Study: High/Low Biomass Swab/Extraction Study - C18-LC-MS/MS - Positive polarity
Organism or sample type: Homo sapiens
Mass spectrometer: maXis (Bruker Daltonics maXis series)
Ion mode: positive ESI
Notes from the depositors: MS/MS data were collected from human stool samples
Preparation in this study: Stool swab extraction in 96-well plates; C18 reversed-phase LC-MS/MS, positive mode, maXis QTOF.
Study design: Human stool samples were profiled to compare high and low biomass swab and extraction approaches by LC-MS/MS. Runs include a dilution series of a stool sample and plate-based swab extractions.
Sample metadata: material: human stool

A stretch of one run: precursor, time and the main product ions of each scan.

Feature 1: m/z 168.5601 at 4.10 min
**Main peaks (25-100%)** 105.0344	167.0559
**Other peaks (0-25%)** 106.0368	109.0637	112.9882	115.0028	123.0811	128.9483	130.9814	133.0196	139.1156	141.0570	141.1284	142.1311	146.0521	149.0832	152.0080	157.0525	157.1294	158.0479	166.0570

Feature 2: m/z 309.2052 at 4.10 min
**Main peaks (25-100%)** 95.0859	109.0970	121.0990	125.0609	127.0722	127.1132	133.1007	135.1138	137.0941	139.1109	147.1196	149.1021	151.1122	163.1102	164.0756	185.0464	200.0966	227.1587	233.1566	267.1645	270.1201	275.2003	277.1118	289.1545	291.1977	291.2409	292.2033	293.2118

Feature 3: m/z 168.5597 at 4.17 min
**Main peaks (25-100%)** 105.0346	157.0526	166.0569
**Other peaks (0-25%)** 77.0418	95.0833	97.0652	98.9528	107.0878	108.0921	109.0658	110.9739	112.9909	113.9637	115.0052	125.1365	126.0523	126.1059	129.0273	130.9745	131.0034	133.0166	139.0523	148.0484	151.0291	152.1110	153.1229	156.9650	160.9883

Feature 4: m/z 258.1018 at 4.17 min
**Main peaks (25-100%)** 258.1016
**Other peaks (0-25%)** 101.0583	105.0318	106.0373	117.0931	149.0940	160.9914	163.0754	164.0785	165.0498	165.0843	165.2057	171.0341	173.0443	178.9999	181.0520	185.0681	189.1055	191.0608	197.0112	197.0826	206.0821	214.7959	215.0215	237.0709	238.0822	240.1264	251.1063

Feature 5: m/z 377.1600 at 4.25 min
**Main peaks (25-100%)** 81.0719	95.0813	97.1023	125.0919	149.0611	171.0988	189.1072	192.0924	211.1803	221.1149	223.0615	239.2521	247.0832	258.1029	262.1073	263.0819	268.0813	277.1841	284.1588	295.0880	306.6671	324.1506	326.2157	342.6559	352.0527	359.1837	361.2373	375.2085

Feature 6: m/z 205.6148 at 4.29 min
**Main peaks (25-100%)** 185.1003	194.1064	203.1113
**Other peaks (0-25%)** 99.0803	109.1076	118.9996	126.0455	130.0909	134.0504	138.0390	139.1179	149.1001	150.9826	153.0687	158.0850	167.0894	168.1059	176.0943	178.1981	181.1008	183.1123	186.1137	189.1334	193.0859	195.0441	195.1107	196.1034	198.2111

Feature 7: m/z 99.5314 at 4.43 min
**Main peaks (25-100%)** 87.0019	88.0211

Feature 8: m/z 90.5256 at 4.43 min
**Main peaks (25-100%)** 79.0169	87.5033	88.0233
**Other peaks (0-25%)** 79.1307	81.5166	82.0506	88.5217

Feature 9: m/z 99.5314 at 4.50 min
**Main peaks (25-100%)** 79.0176	88.0230	96.0104	97.0280

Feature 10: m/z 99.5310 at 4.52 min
**Main peaks (25-100%)** 79.0141	81.0721	87.0038	88.0231
**Other peaks (0-25%)** 75.0635	97.0261

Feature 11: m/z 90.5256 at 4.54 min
**Main peaks (25-100%)** 79.0184	82.4744	88.0237	88.5218
**Other peaks (0-25%)** 88.4526

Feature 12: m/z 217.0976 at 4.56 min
**Main peaks (25-100%)** 217.1002
**Other peaks (0-25%)** 97.9919	105.0523	121.0994	136.0721	137.0572	152.9505	157.0022	158.1574	159.0666	172.9765	176.1232	177.0891	181.1721	185.1138	192.0181	194.1259	195.0493	195.0772	195.8583	197.0091	199.0459	199.1329	201.0396	203.1084	207.0947	208.0571	213.1089

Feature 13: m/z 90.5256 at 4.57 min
**Main peaks (25-100%)** 79.0164	87.0018	88.0233	89.0218
**Other peaks (0-25%)** 88.0677

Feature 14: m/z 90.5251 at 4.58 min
**Main peaks (25-100%)** 79.0180	82.0217	88.0230

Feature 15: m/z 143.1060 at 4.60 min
**Main peaks (25-100%)** 84.9590	143.1051
**Other peaks (0-25%)** 82.9444	94.0180	97.9840	115.9653	118.9106	125.0608	125.0941	125.9852	126.1012	134.0687

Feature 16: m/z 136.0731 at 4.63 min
**Main peaks (25-100%)** 97.9920	105.0321	122.1103	124.0668	136.0726
**Other peaks (0-25%)** 109.0471	123.0282	130.9769

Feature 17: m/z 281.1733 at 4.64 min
**Main peaks (25-100%)** 95.0853	99.0422	105.0301	107.0899	111.1206	127.0812	127.1104	137.0318	137.0597	149.0953	155.0727	183.0290	199.1613	211.0795	221.1596	222.0831	223.0603	237.2087	239.0925	239.1295	245.1561	253.1837	254.2097	262.9502	270.1367	279.1223	279.2340	281.1719

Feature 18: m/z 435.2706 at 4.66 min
**Main peaks (25-100%)** 435.2707
**Other peaks (0-25%)** 93.0720	97.1005	128.9573	150.0631	154.0666	179.1097	185.1141	189.1036	198.0880	199.1205	209.0767	211.0592	211.0939	218.1217	221.8105	238.1528	277.1412	311.2189	317.1484	324.1654	333.2029	396.1662	405.1468	417.0829	432.3076	433.2542	433.2932

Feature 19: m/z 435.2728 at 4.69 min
**Main peaks (25-100%)** 95.0861	165.1247	433.2546	435.2728
**Other peaks (0-25%)** 129.0912	139.0640	181.0546	190.1659	196.1814	227.1197	231.1431	246.1531	250.1589	261.1606	263.1016	269.1547	271.1536	284.1567	290.1317	291.1648	307.0680	309.1584	331.1904	332.1173	333.2161	337.1655	420.2722	433.2112

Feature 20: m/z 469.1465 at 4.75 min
**Main peaks (25-100%)** 469.1459
**Other peaks (0-25%)** 139.1085	141.0522	153.0884	165.1281	200.1640	219.1917	233.0790	261.1100	275.1821	283.1076	285.1687	287.1530	335.2296	345.1080	350.1717	413.2585	415.2534	423.2118	435.2722	449.3293	452.2987	453.2891	454.3500	466.2787	467.2337	467.2610	467.3137

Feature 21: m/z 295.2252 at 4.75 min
**Main peaks (25-100%)** 83.0495	107.0877	109.1010	111.1143	121.1039	127.1192	145.1030	147.1148	151.1121	153.1154	175.1476	177.0851	184.1441	193.1246	211.0533	217.1967	222.0799	237.1014	240.1111	248.0031	257.1916	275.2052	277.2127	278.2168	279.2342	284.1423	285.0730	286.1365

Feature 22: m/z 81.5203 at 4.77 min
**Main peaks (25-100%)** 79.0186

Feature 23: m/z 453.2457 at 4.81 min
**Main peaks (25-100%)** 99.0803	107.0466	111.0828	161.0993	181.1259	211.2267	218.1745	269.1406	334.1784	365.2040	436.3556	437.2989	444.7139	451.2009	451.2707	453.2485
**Other peaks (0-25%)** 110.0668	113.0592	140.1210	247.1241	292.1541	333.1942	343.1349	355.0999	380.1993	409.1865	417.2004	419.2945

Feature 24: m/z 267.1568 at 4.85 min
**Main peaks (25-100%)** 267.1576
**Other peaks (0-25%)** 91.0575	93.0690	93.0893	95.0853	99.0814	109.0652	135.1253	139.0792	151.0461	163.1777	165.0932	167.1046	168.0801	179.1096	181.0706	185.0437	186.1108	205.1652	208.0774	210.1099	236.1228	237.1045	249.1497	250.1368	251.2017	251.2417	259.0923

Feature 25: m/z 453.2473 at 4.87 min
**Main peaks (25-100%)** 451.2628	453.2462
**Other peaks (0-25%)** 114.0911	123.1142	125.0979	139.0757	140.1423	163.1096	175.0906	193.1274	193.1578	203.0265	207.1235	209.1160	229.0762	252.1218	265.0692	265.1437	269.1323	273.0656	300.1293	316.7023	333.1761	343.1497	361.1462	391.2560	419.2742	451.2248

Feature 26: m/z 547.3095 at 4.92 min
**Main peaks (25-100%)** 125.0919	141.0961	245.1392	291.1228	335.2184	337.1011	337.2368	338.1089	341.1906	359.2139	459.3289	511.2765	511.3211	527.3757	529.2919	544.3765	545.2904	545.3428
**Other peaks (0-25%)** 97.1003	127.1213	201.1016	235.0941	246.1278	269.1367	301.1369	335.1819	384.1400	514.6736

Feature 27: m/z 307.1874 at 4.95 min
**Main peaks (25-100%)** 82.9861	91.0555	105.0482	113.0956	131.0813	145.0828	145.1163	155.0081	173.1334	183.0341	191.1093	195.1073	203.0688	211.1341	213.1118	222.0679	233.0743	240.1047	261.1057	263.2110	265.0560	269.1404	275.1324	287.1489	287.1603	289.1913	305.1850	307.1897

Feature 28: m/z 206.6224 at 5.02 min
**Main peaks (25-100%)** 93.0701	101.0903	105.0352	113.0909	129.0543	130.0455	141.0144	144.0001	144.0598	162.0065	165.0753	173.0812	177.0889	182.1960	186.0050	186.1062	189.1117	191.1041	194.1013	195.1139	196.0867	196.1312	202.0276	203.1114	204.1210	205.0912
**Other peaks (0-25%)** 156.8379	165.1165

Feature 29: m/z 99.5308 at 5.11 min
**Main peaks (25-100%)** 79.0193	82.0128	88.0241	90.0076	97.0319

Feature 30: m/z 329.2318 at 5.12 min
**Main peaks (25-100%)** 95.0841	109.1011	111.0793	123.0780	133.1028	137.1326	149.0619	173.0970	173.1205	183.0989	189.1125	211.1766	229.1981	249.2160	250.2375	265.1567	265.2155	266.2157	275.2016	283.2289	285.8777	293.2114	294.2149	295.1831	295.2275	309.2249	311.2170	313.2353

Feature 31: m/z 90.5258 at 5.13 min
**Main peaks (25-100%)** 79.0167	88.0214
**Other peaks (0-25%)** 78.8745	79.0759	79.0883	79.1014

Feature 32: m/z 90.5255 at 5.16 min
**Main peaks (25-100%)** 75.0153	79.0174	82.0200	88.0237
**Other peaks (0-25%)** 87.0056

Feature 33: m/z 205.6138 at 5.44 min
**Main peaks (25-100%)** 99.0794	105.0340	105.0666	116.0510	125.0919	129.0746	130.0777	137.1317	140.0410	143.0545	164.0703	172.1121	176.1075	181.1107	182.1235	185.0962	185.8992	186.1134	193.0969	194.1023	195.0481	195.0739	195.1170	196.1757	196.9590	197.0176	200.0740	203.1108

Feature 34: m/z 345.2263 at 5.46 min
**Main peaks (25-100%)** 83.0840	95.0865	107.0836	109.0994	137.0974	139.1076	163.0755	165.0903	165.1161	167.1046	171.1015	183.1048	183.1741	187.0936	189.1084	191.0689	201.1109	205.0399	227.1273	259.0602	265.1436	284.1623	303.1678	305.1477	311.2136	311.2533	326.2497	327.2161

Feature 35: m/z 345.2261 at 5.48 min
**Main peaks (25-100%)** 93.0701	99.0398	105.0340	106.0410	109.0999	137.0947	139.1133	149.1317	153.1281	155.1086	163.0753	163.1118	171.1060	172.1044	173.1193	183.1021	187.0994	189.1127	197.0512	201.1151	206.0890	238.2141	245.0626	270.1747	311.3823	326.2070	339.1507	343.2110

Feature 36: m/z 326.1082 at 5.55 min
**Main peaks (25-100%)** 105.0339	149.0606	326.1068
**Other peaks (0-25%)** 97.0633	99.0815	107.0830	123.0768	127.1104	137.1413	150.0642	163.0738	164.0375	175.1450	189.0453	207.0461	208.0501	225.0626	251.0868	278.2118	289.1953	291.2020	293.2112	303.0721	307.1763	307.2659	309.2445	317.1982	324.2516

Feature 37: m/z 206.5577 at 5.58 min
**Main peaks (25-100%)** 105.0332	179.0029	195.0481	197.0122
**Other peaks (0-25%)** 83.0841	95.0524	97.0986	106.0616	125.1299	143.9979	151.0952	159.0243	160.9914	161.9991	164.9402	165.0551	169.0998	182.0969	186.0427	190.0646	194.9527	195.1137	195.2020	196.0535	196.1257	198.0098	201.0034	204.0555

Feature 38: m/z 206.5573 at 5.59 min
**Main peaks (25-100%)** 105.0337	160.9901	195.0483
**Other peaks (0-25%)** 121.1149	123.1164	136.0885	148.1234	150.0923	150.9802	160.0966	161.9958	164.1113	167.1253	170.0086	173.1258	178.1106	178.9315	179.0033	180.0036	184.1901	186.0946	189.1310	194.1045	195.1136	196.1266	196.1731	197.0139	204.0529

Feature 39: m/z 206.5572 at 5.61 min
**Main peaks (25-100%)** 105.0350	160.9912	195.0490
**Other peaks (0-25%)** 84.9043	106.0381	106.9521	123.1319	135.0791	135.1207	160.1067	161.0363	161.9990	179.0027	180.0048	180.9973	183.0989	186.0422	186.1163	187.1457	188.0416	195.1386	196.0534	196.1230	197.0116	198.0133	204.0522	205.0201	205.0515

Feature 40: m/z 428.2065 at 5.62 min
**Main peaks (25-100%)** 114.0916
**Other peaks (0-25%)** 99.0446	112.0627	115.0947	117.0901	137.1365	145.0998	149.0590	150.0643	151.1122	165.1304	169.1180	177.1391	191.1020	209.1429	265.2506	270.1357	295.2344	310.2152	315.1287	332.2225	334.0878	375.2767	382.0820	395.3200	411.2809	420.7697	426.1664

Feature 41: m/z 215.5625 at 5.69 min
**Main peaks (25-100%)** 95.0852	105.0342	140.0010	142.0907	144.0884	153.1548	154.0567	155.1394	174.1558	179.0085	183.1149	185.1004	186.9960	195.0524	196.1145	197.0154	199.1302	212.0568
**Other peaks (0-25%)** 84.8695	195.1107	207.2465

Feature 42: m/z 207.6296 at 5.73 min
**Main peaks (25-100%)** 105.0334	187.1128	196.1215	205.1291
**Other peaks (0-25%)** 99.0813	106.0586	107.0404	107.0897	134.0687	139.1155	149.0975	151.8436	157.9928	158.0627	160.9932	165.1186	166.1062	169.1049	174.0948	178.1130	186.0537	186.1025	193.0361	197.0008	198.0179	202.0388	204.0589

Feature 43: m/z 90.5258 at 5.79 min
**Main peaks (25-100%)** 79.0183	86.6796	88.0230

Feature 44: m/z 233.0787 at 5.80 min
**Main peaks (25-100%)** 233.0785
**Other peaks (0-25%)** 87.0436	97.9920	100.9884	101.0266	123.0546	130.0841	135.1138	151.0706	163.1499	165.9886	167.1124	167.2153	172.0981	172.1201	179.0492	197.1880	199.1388	202.1437	212.1525	214.2252	215.0495	215.0699	219.1418	220.0965	221.2749	227.0456	231.1543

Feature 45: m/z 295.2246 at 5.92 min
**Main peaks (25-100%)** 97.1008	109.1031	121.1003	122.1079	127.1112	135.1159	141.1324	165.1263	181.1588	189.1116	195.1800	217.1096	229.2054	249.2224	255.2322	271.1337	275.1160	277.1631	277.2131	279.2343	293.2144	295.2236
**Other peaks (0-25%)** 96.0901	139.1156	161.1320	259.1977	278.2299	279.1971

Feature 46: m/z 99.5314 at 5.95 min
**Main peaks (25-100%)** 90.5251

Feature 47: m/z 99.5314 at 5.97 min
**Main peaks (25-100%)** 88.0210	97.0292
**Other peaks (0-25%)** 94.0103

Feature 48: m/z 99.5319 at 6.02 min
**Main peaks (25-100%)** 87.1764	88.0249	89.4239	97.0280	97.5379	99.5312

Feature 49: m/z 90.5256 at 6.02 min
**Main peaks (25-100%)** 79.0204	88.0224	89.0238	90.5266

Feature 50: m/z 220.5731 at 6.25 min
**Main peaks (25-100%)** 105.0334	197.0113	209.0646
**Other peaks (0-25%)** 77.0401	95.0872	104.8752	106.0378	110.9530	123.0744	134.9936	160.9923	162.0023	162.9417	163.0756	175.9651	179.0032	190.9920	191.0497	192.1202	194.9790	196.9424	200.0551	200.7665	205.1311	209.0306	210.0602	215.0220	218.0718

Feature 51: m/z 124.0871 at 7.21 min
**Main peaks (25-100%)** 124.0876
**Other peaks (0-25%)** 83.0587
